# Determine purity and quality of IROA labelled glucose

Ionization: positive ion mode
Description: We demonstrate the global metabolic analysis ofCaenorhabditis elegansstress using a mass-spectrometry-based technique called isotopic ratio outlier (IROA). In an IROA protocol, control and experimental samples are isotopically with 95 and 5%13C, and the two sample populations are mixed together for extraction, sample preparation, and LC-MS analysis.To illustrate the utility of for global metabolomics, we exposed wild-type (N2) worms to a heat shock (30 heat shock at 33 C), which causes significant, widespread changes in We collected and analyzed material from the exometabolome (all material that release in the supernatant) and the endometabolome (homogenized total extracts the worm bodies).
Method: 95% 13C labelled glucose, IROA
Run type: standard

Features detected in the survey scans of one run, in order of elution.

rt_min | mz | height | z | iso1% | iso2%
0.79 | 492.855 | 5.8e5 | - | - | -
0.79 | 524.807 | 5.7e5 | - | - | -
0.79 | 166.934 | 5.7e5 | - | - | -
0.79 | 600.803 | 5.6e5 | - | - | -
0.79 | 448.812 | 5.4e5 | - | - | -
0.79 | 804.765 | 5.4e5 | - | - | -
0.79 | 144.952 | 5.3e5 | - | - | -
0.79 | 495.839 | 4.8e5 | - | - | -
0.79 | 566.809 | 4.7e5 | - | - | -
0.79 | 472.836 | 4.4e5 | - | - | -
0.79 | 568.772 | 4.3e5 | - | - | -
0.79 | 461.845 | 4.2e5 | - | - | -
0.79 | 726.728 | 4.2e5 | - | - | -
0.79 | 563.826 | 4.1e5 | - | - | -
0.79 | 546.789 | 4.1e5 | - | - | -
0.79 | 708.827 | 3.5e5 | - | - | -
0.79 | 552.835 | 3.4e5 | - | - | -
0.79 | 628.830 | 3.3e5 | - | - | -
0.79 | 665.807 | 3.3e5 | - | - | -
0.79 | 549.851 | 3.1e5 | - | - | -
0.79 | 631.813 | 3.1e5 | - | - | -
0.79 | 562.806 | 2.9e5 | - | - | -
0.79 | 699.801 | 2.9e5 | - | - | -
0.79 | 295.942 | 2.9e5 | - | - | -
0.79 | 376.162 | 2.8e5 | - | - | -
0.79 | 934.774 | 2.8e5 | - | - | -
0.79 | 98.985 | 2.6e5 | - | - | -
0.79 | 696.819 | 2.5e5 | - | - | -
0.79 | 179.104 | 2.3e5 | - | - | -
0.79 | 940.740 | 2.1e5 | - | - | -
0.79 | 590.752 | 2.1e5 | - | - | -
0.79 | 499.905 | 2.0e5 | - | - | -
0.79 | 924.723 | 2.0e5 | - | - | -
0.79 | 446.888 | 1.8e5 | - | - | -
0.79 | 378.900 | 1.8e5 | - | - | -
0.79 | 183.063 | 1.6e5 | - | - | -
0.79 | 458.862 | 2.3e6 | - | - | -
0.79 | 646.809 | 1.8e6 | - | - | -
0.79 | 180.904 | 1.4e6 | - | - | -
0.79 | 426.830 | 1.2e6 | - | - | -
0.79 | 584.787 | 1.1e6 | - | - | -
0.79 | 714.797 | 1.1e6 | - | - | -
0.79 | 330.895 | 9.1e5 | - | - | -
0.79 | 420.864 | 8.6e5 | - | - | -
0.79 | 866.787 | 5.9e5 | - | - | -
0.79 | 856.736 | 4.9e5 | - | - | -
0.79 | 782.783 | 4.8e5 | - | - | -
0.79 | 251.125 | 3.7e5 | - | - | -
0.79 | 338.861 | 1.7e5 | - | - | -
0.80 | 640.842 | 4.4e5 | - | - | -
0.80 | 229.048 | 2.2e6 | - | - | -
0.80 | 168.024 | 1.8e6 | - | - | -
0.80 | 105.996 | 1.4e6 | - | - | -
0.80 | 210.935 | 1.3e6 | - | - | -
0.80 | 351.014 | 1.1e6 | - | - | -
0.81 | 176.043 | 2.2e6 | - | - | -
0.81 | 145.038 | 1.8e6 | - | - | -
0.81 | 288.986 | 1.6e6 | - | - | -
0.81 | 208.752 | 2.4e6 | - | - | -
0.81 | 271.101 | 2.2e6 | - | - | -
0.81 | 223.039 | 1.9e6 | - | - | -
0.81 | 207.830 | 1.8e6 | - | - | -
0.81 | 115.028 | 9.1e5 | - | - | -
0.82 | 382.866 | 2.1e6 | - | - | -
0.82 | 149.049 | 1.6e6 | - | - | -
0.82 | 299.106 | 1.4e6 | - | - | -
0.82 | 209.396 | 1.7e6 | - | - | -
0.82 | 223.089 | 1.7e6 | - | - | -
0.82 | 217.069 | 1.7e6 | - | - | -
0.82 | 208.310 | 1.5e6 | - | - | -
0.82 | 174.064 | 1.2e6 | - | - | -
0.82 | 161.061 | 7.7e5 | - | - | -
0.82 | 70.068 | 4.7e5 | - | - | -
0.83 | 235.079 | 2.3e6 | - | - | -
0.83 | 266.094 | 1.7e6 | - | - | -
0.83 | 363.139 | 1.6e6 | - | - | -
0.83 | 332.125 | 1.6e6 | - | - | -
0.83 | 172.049 | 1.2e6 | - | - | -
0.83 | 730.301 | 1.9e6 | - | - | -
0.83 | 300.099 | 1.8e6 | - | - | -
0.83 | 379.162 | 7.7e5 | - | - | -
0.84 | 362.127 | 1.9e6 | - | - | -
0.84 | 302.115 | 1.3e6 | - | - | -
0.84 | 711.285 | 6.2e5 | - | - | -
0.85 | 140.011 | 8.2e5 | - | - | -
0.85 | 133.074 | 1.5e6 | - | - | -
0.85 | 453.141 | 1.3e6 | - | - | -
0.85 | 106.087 | 9.9e5 | - | - | -
0.86 | 249.047 | 1.7e6 | - | - | -
0.86 | 443.199 | 1.4e6 | - | - | -
0.86 | 118.049 | 1.3e6 | - | - | -
0.86 | 381.171 | 1.1e6 | - | - | -
0.86 | 729.295 | 1.0e6 | - | - | -
0.86 | 712.289 | 9.0e5 | - | - | -
0.86 | 151.062 | 1.6e6 | - | - | -
0.86 | 187.019 | 1.5e6 | - | - | -
0.86 | 263.104 | 1.5e6 | - | - | -
0.86 | 102.040 | 1.4e6 | - | - | -
0.86 | 442.195 | 1.4e6 | - | - | -
0.86 | 208.048 | 9.8e5 | - | - | -
